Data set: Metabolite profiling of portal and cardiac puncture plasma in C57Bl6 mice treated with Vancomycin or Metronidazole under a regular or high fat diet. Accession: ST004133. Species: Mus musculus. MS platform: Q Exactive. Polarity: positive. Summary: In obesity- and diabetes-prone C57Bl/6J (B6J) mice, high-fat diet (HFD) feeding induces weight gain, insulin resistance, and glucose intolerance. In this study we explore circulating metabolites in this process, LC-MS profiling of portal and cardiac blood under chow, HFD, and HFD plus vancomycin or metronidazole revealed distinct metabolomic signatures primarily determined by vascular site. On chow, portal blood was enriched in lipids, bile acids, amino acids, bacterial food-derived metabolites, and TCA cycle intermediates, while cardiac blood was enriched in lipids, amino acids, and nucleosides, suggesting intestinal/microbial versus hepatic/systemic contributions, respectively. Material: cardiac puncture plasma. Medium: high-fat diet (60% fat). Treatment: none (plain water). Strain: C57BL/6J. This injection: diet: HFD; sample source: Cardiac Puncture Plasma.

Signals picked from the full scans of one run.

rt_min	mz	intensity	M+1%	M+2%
7.44	372.043	1.8e5	-	-
7.44	159.966	1.6e6	-	-
7.44	567.888	1.5e6	-	-
7.44	703.860	1.3e6	33	-
7.44	364.928	8.4e5	-	-
7.44	78.094	3.2e5	-	-
7.44	771.345	5.9e5	-	-
7.44	101.003	2.9e5	-	-
7.45	226.935	8.4e5	-	-
7.45	90.972	4.9e5	-	-
7.45	737.853	3.8e5	-	-
7.45	199.989	2.7e5	-	-
7.45	157.083	1.8e5	-	-
7.45	630.442	5.8e5	-	-
7.45	608.461	3.0e5	-	-
7.47	698.427	2.1e5	-	-
7.47	261.129	2.8e5	-	-
7.47	631.445	2.2e5	-	-
7.47	321.085	1.9e5	-	-
7.48	299.104	5.2e5	-	-
7.48	140.999	2.2e5	-	-
7.48	216.921	1.7e5	-	-
7.48	286.199	2.0e5	-	-
7.49	118.122	3.2e5	-	-
7.49	628.426	2.3e5	40	-
7.49	164.067	1.8e5	-	-
7.49	217.103	5.8e5	-	-
7.50	145.108	1.6e6	9	-
7.50	173.077	7.3e5	8	-
7.50	242.924	2.9e5	-	-
7.51	423.734	2.5e5	48	-
7.52	226.962	1.7e5	-	-
7.52	379.246	3.0e5	44	-
7.52	606.445	2.3e5	41	-
7.52	100.075	1.9e5	-	-
7.52	366.010	5.8e5	-	-
7.52	433.997	5.1e5	13	-
7.52	501.984	3.8e5	-	-
7.53	421.256	1.1e6	42	-
7.53	261.143	3.9e5	14	-
7.53	142.085	3.5e5	-	-
7.53	505.070	2.2e5	25	-
7.53	573.057	1.7e5	-	-
7.53	80.130	2.2e6	3	-
7.53	437.083	2.9e5	7	-
7.54	230.036	1.4e6	6	-
7.54	369.096	1.3e6	13	-
7.54	222.147	4.0e5	19	-
7.54	440.169	2.4e5	-	-
7.54	703.568	1.7e5	-	-
7.54	580.430	1.2e6	32	9
7.54	306.073	9.4e5	-	-
7.54	301.109	7.7e5	14	-
7.54	602.412	5.7e5	33	-
7.54	786.593	3.1e5	51	-
7.54	782.561	1.9e5	40	-
7.55	119.089	2.2e6	2	-
7.55	127.139	9.0e5	-	-
7.55	377.146	6.3e5	11	-
7.55	238.086	4.9e5	-	-
7.55	174.123	2.6e5	-	-
7.55	141.065	2.5e5	-	-
7.55	178.023	2.0e5	-	-
7.55	293.111	1.9e5	-	-
7.55	309.159	4.9e5	10	-
7.55	592.332	4.4e5	-	-
7.55	758.562	3.1e5	-	-
7.55	448.219	2.4e5	20	-
7.55	594.349	2.0e5	46	-
7.56	125.129	4.5e5	-	-
7.56	572.367	7.0e5	32	-
7.56	130.086	6.0e5	-	-
7.56	550.384	5.4e5	33	-
7.56	167.153	2.8e5	15	-
7.56	600.397	1.7e5	42	-
7.57	148.096	4.6e5	-	-
7.57	146.979	2.6e5	-	-
7.57	118.122	1.2e6	9	-
7.58	578.414	3.8e5	-	-
7.58	658.304	6.0e5	31	-
7.58	143.153	3.7e5	-	-
7.59	118.122	1.5e6	-	-
7.59	570.350	1.1e6	34	-
7.59	245.074	5.4e5	-	-
7.59	151.096	3.0e5	-	-
7.59	72.080	1.8e6	-	-
7.59	144.981	4.3e5	-	-
7.59	195.122	4.2e5	-	-
7.59	470.157	3.3e5	25	-
7.60	182.984	2.0e5	-	-
7.60	402.169	9.3e5	16	-
7.60	239.147	1.8e5	-	-
7.61	81.017	2.7e5	-	-
7.61	100.111	1.9e5	-	-
7.61	260.184	1.6e6	15	-
7.61	142.085	2.2e5	-	-
7.61	100.075	1.7e5	-	-
7.62	548.369	1.0e6	33	-
7.62	614.335	4.1e5	-	-
7.62	195.002	1.8e5	-	-
7.62	574.380	6.7e5	32	-
7.62	130.122	3.1e5	7	-
7.62	103.130	2.4e5	-	-
7.63	132.101	1.1e6	9	-
7.63	162.075	2.4e6	-	-
7.63	173.020	3.8e5	-	-
7.63	232.916	2.5e5	-	-
7.64	164.929	9.4e5	-	-
7.64	90.976	2.8e6	-	-
7.64	142.947	1.4e6	-	-
7.64	634.304	6.6e5	36	15
7.64	139.122	2.2e5	-	-
7.65	173.200	2.3e5	9	-
7.65	206.039	2.1e5	-	-
7.65	144.065	3.3e5	-	-
7.65	612.319	2.8e5	31	-
7.65	590.355	2.3e5	35	-
7.66	572.366	4.5e5	42	-
7.66	584.288	2.4e5	43	-
7.66	538.384	2.6e6	29	-
7.66	242.924	6.3e5	-	-
7.66	180.903	5.9e5	-	-
7.66	443.269	4.8e5	43	-
7.66	650.278	3.6e5	41	-
7.66	174.937	2.7e5	-	-
7.67	550.384	2.0e6	28	-
7.67	158.921	7.1e5	-	-
7.67	628.294	2.7e5	40	-
7.67	264.863	1.9e5	-	-
7.67	124.922	1.4e6	-	-
7.67	206.091	1.9e5	-	-
7.68	258.898	1.6e6	5	15
7.68	196.877	7.7e5	-	-
7.68	588.339	6.6e5	31	-
7.68	106.950	6.4e5	-	-
7.68	233.077	3.2e5	-	-
7.68	176.893	2.4e5	-	-
7.68	401.259	2.4e5	-	-
7.68	644.268	4.0e5	28	-
7.68	342.858	3.2e5	-	-
7.68	189.051	3.0e5	-	-
7.68	280.837	2.8e5	-	-
7.69	174.895	1.5e6	-	-
7.69	576.339	8.3e5	30	10
7.69	464.199	3.4e5	29	-
7.69	510.781	2.9e5	-	-
7.69	364.798	2.4e5	-	-
7.69	608.308	2.2e5	-	-
7.69	190.911	2.7e6	-	-
7.69	426.819	3.8e5	-	-
7.69	480.342	2.5e5	35	-
7.69	212.851	1.8e6	-	-
7.69	214.849	4.4e5	-	-
7.69	360.830	3.9e5	-	-
7.69	594.741	1.8e5	-	-
7.70	444.791	4.0e5	-	-
7.70	528.753	3.6e5	-	-
7.70	453.734	3.2e5	41	-
7.70	612.711	2.3e5	-	-
7.70	609.290	1.9e5	-	-
7.70	244.047	1.8e5	-	-
7.70	374.806	1.4e6	3	33
7.70	460.765	9.1e5	-	-
7.70	526.755	8.6e5	-	-
7.70	610.713	4.2e5	-	-
7.70	192.909	4.1e5	-	-
7.70	296.811	4.0e5	-	-
7.70	79.989	2.9e5	-	-
7.70	380.772	2.6e5	-	-
7.70	546.724	2.1e5	-	-
7.70	277.103	1.7e5	-	-
7.71	458.767	2.2e6	-	-
7.71	542.728	1.7e6	7	62
7.71	358.832	1.3e6	-	-
7.71	294.841	6.8e5	-	-
7.71	690.250	5.4e5	43	24
7.71	626.688	5.1e5	-	-
7.71	628.686	3.6e5	-	-
7.71	710.647	3.4e5	-	-
7.71	694.673	2.7e5	-	-
7.71	462.764	2.2e5	-	-
7.71	778.633	2.0e5	-	-
7.71	166.950	1.8e5	-	-
7.71	442.793	1.2e6	-	-
7.71	252.044	7.8e5	14	-
7.71	126.920	3.3e5	-	-
7.71	712.645	2.5e5	-	-
7.71	130.122	2.3e5	-	-
7.71	506.356	1.9e5	-	-
7.71	794.607	1.8e5	-	-
7.72	86.096	1.3e6	-	-
7.72	560.290	1.1e6	32	-
7.72	210.881	3.2e5	-	-
7.72	112.895	2.4e5	-	-
7.72	254.159	1.7e5	-	-
7.72	642.252	2.2e6	27	10
7.72	123.927	4.9e5	-	-
7.72	586.324	4.3e5	39	-
7.72	774.210	1.9e5	-	-
7.73	730.243	2.3e6	35	24
7.73	726.212	7.0e5	27	25
7.73	798.229	2.4e5	-	-
7.73	702.212	2.0e5	-	-
7.73	750.210	3.3e5	-	-
7.73	363.897	2.9e5	-	-
7.73	619.255	2.3e5	34	-
7.73	71.808	1.8e5	-	-
7.73	86.096	1.6e6	9	-
7.73	548.369	8.3e5	40	-
7.73	714.269	6.2e5	33	-
7.73	279.937	3.9e5	-	-
7.73	710.238	2.8e5	-	-
7.73	506.348	2.6e5	-	-
7.73	520.296	2.5e5	-	-
7.73	627.281	1.9e5	-	-
7.74	630.309	1.3e6	33	16
7.74	666.252	1.2e6	31	-
7.74	184.072	6.5e5	-	-
7.74	618.252	7.2e5	-	-
7.74	131.090	4.7e5	-	-
7.75	556.276	3.3e5	-	-
7.75	261.926	2.4e5	-	-
7.75	584.307	1.2e6	38	-
7.75	719.334	2.5e5	-	-
7.75	263.963	2.2e5	-	-
7.75	247.127	1.9e5	-	-
7.76	197.974	4.6e5	-	-
7.76	502.327	2.5e5	-	-
7.76	506.359	2.5e5	-	-
7.76	84.044	2.1e5	-	-
7.76	347.923	2.0e5	-	-
7.76	644.269	8.2e5	33	-
7.76	223.971	6.0e5	-	-
7.76	650.278	4.6e5	40	-
7.76	81.017	2.8e5	-	-
7.76	734.238	2.1e5	-	-
7.76	537.295	1.8e5	-	-
7.77	102.054	1.4e6	-	-
7.77	74.060	7.8e5	-	-
7.77	330.109	2.8e5	-	-
7.77	207.205	2.7e5	-	-
7.77	180.002	1.2e6	-	-
7.77	566.317	2.6e6	28	-
7.77	130.049	8.2e5	-	-
7.77	207.997	3.1e5	-	-
7.77	245.952	2.0e5	-	-
7.77	242.924	1.9e5	-	-
7.78	146.979	1.8e5	-	-
7.78	130.586	1.8e5	-	-
7.79	548.308	1.5e6	27	7
7.79	628.294	4.4e5	52	-
7.79	90.976	3.2e5	-	-
7.79	158.921	2.6e5	-	-
7.79	164.028	2.9e5	-	-
7.79	532.277	2.2e5	-	-
7.79	612.319	2.0e5	28	-
7.80	532.335	4.2e5	30	-
7.80	144.981	3.1e5	-	-
7.80	282.118	2.9e5	-	-
7.80	150.112	6.4e5	-	-
7.81	102.127	2.2e6	-	-
7.81	130.086	4.5e5	-	-
7.81	181.961	2.8e5	-	-
7.81	786.592	2.1e5	-	-
7.82	626.277	5.0e5	-	-
7.82	610.304	3.9e5	31	-
7.82	560.290	1.0e6	28	14
7.82	165.987	4.9e5	-	-
7.82	150.013	3.5e5	-	-
7.83	246.168	1.1e6	17	-
7.83	130.082	3.6e5	-	-
7.83	423.272	3.0e5	-	-
7.84	508.337	8.9e5	-	-
7.84	318.189	2.1e5	-	-
7.84	536.291	1.5e6	29	-
7.84	465.283	4.4e5	-	-
7.84	88.039	3.9e5	-	-
7.84	500.348	2.5e5	-	-
7.84	778.481	2.2e5	-	-
7.84	603.281	2.0e5	-	-
7.85	510.389	5.5e5	26	-
7.85	479.328	2.7e5	-	-
7.85	478.325	4.2e5	-	-
7.85	509.341	2.2e5	-	-
7.86	86.096	9.8e5	-	-
7.86	523.345	7.7e5	-	-
7.86	124.333	2.2e5	-	-
7.86	124.082	8.2e5	-	-
7.86	777.979	2.5e5	35	-
7.86	587.309	2.0e5	-	-
7.86	765.980	2.7e5	98	-
7.86	465.784	2.2e5	-	-
7.86	556.276	1.8e5	-	-
7.87	540.362	7.2e5	33	-
7.87	602.279	5.5e5	-	-
7.87	502.327	2.2e5	-	-
7.87	599.435	1.8e5	-	-
7.87	128.070	1.8e5	-	-
7.88	120.101	1.2e6	4	-
7.88	540.303	1.9e5	-	-
7.89	102.127	2.4e6	-	-
7.89	508.373	1.1e6	27	-
7.89	245.148	2.6e5	-	-
7.90	586.305	6.5e5	-	-
7.90	90.976	4.5e5	-	-
7.91	134.018	9.9e5	-	-
7.93	482.321	1.9e6	26	5
7.93	532.277	1.5e6	30	-
7.93	697.332	2.0e5	47	-
7.93	421.256	1.7e5	50	-
7.94	516.303	1.5e6	29	-
7.94	91.058	9.8e5	-	-
7.94	629.346	8.8e5	30	-
7.94	504.303	5.5e5	30	-
7.94	520.278	5.0e5	27	7
7.94	329.007	4.4e5	-	-
7.94	522.353	4.1e5	37	-
7.94	492.306	3.5e5	29	-
7.94	627.330	2.9e5	42	-
7.94	645.320	2.0e5	33	-
7.94	584.289	1.9e5	25	-
7.95	562.323	3.3e5	-	-
7.95	646.119	2.4e5	21	-
7.95	261.020	3.2e5	-	-
7.95	578.133	2.7e5	20	-
7.95	535.092	2.2e5	-	-
7.96	356.075	2.1e6	10	-
7.96	149.992	1.6e6	-	-
7.96	91.058	1.3e6	13	-
7.96	520.314	8.5e5	33	-
7.96	372.049	5.9e5	12	8
7.96	165.966	5.5e5	-	-
7.96	467.105	3.6e5	13	-
7.96	653.346	2.9e5	32	20
7.96	786.593	2.8e5	42	-
7.96	689.160	2.2e5	22	-
7.96	245.047	7.7e5	9	-
7.96	313.033	7.6e5	9	-
7.96	615.367	5.6e5	30	6
7.97	504.339	1.8e6	26	4
7.97	546.350	4.7e5	32	7
7.97	758.562	2.5e5	54	-
7.97	566.318	1.9e5	28	-
7.98	348.068	1.8e6	12	-
7.98	202.118	1.5e6	-	-
7.98	506.261	9.1e5	26	-
7.98	601.316	3.3e5	26	-
7.98	490.287	1.5e6	24	3
7.98	534.313	3.7e5	27	-
7.98	550.288	2.6e5	31	-
7.99	512.332	6.6e5	29	7
7.99	370.049	2.8e5	-	-
7.99	156.016	2.7e5	-	-
8.00	118.060	5.1e5	-	-
8.00	103.130	2.1e5	-	-
8.00	91.058	4.0e5	-	-
8.00	131.117	3.2e5	-	-
8.00	445.285	1.8e5	40	-
8.01	355.279	9.9e5	16	-
8.01	143.117	5.3e5	-	-
8.01	487.296	4.1e5	47	-
8.01	474.288	2.9e5	-	-
8.02	133.060	3.2e5	-	-
8.02	304.173	2.2e5	16	-
8.03	114.091	6.8e5	7	-
8.03	75.099	5.6e5	-	-
8.03	106.086	3.7e5	-	-
8.03	126.091	6.8e5	-	-
8.03	143.117	1.3e6	-	-
8.03	139.122	2.9e5	10	-
8.05	270.108	2.1e5	-	-
8.05	429.243	1.8e5	25	-
8.05	143.153	3.8e5	-	-
8.05	254.134	3.6e5	14	-
8.05	134.044	2.7e5	-	-
8.05	217.103	2.1e5	-	-
8.05	563.798	1.9e5	65	-
8.06	130.086	1.1e6	-	-
8.06	334.257	4.9e5	24	-
8.06	204.675	2.3e5	23	-
8.06	167.633	1.7e5	27	-
8.08	542.319	5.0e5	28	-
8.08	562.323	2.4e5	38	-
8.08	535.296	1.9e5	-	-
8.08	155.042	2.2e6	4	-
8.08	391.120	4.3e5	18	-
8.08	546.350	3.3e5	27	-
8.08	354.137	2.7e5	16	-
8.08	331.057	2.1e5	-	-
8.09	177.024	1.4e6	5	-
8.09	120.002	9.9e5	-	-
8.09	171.016	7.7e5	5	7
8.09	192.998	7.1e5	5	8
8.09	87.055	4.1e5	-	-
8.09	625.833	2.4e5	40	-
8.09	135.976	2.3e5	-	-
8.09	208.971	2.3e5	-	-
8.09	116.034	2.0e5	-	-
8.09	518.319	8.8e5	25	-
8.09	636.322	2.5e5	67	-
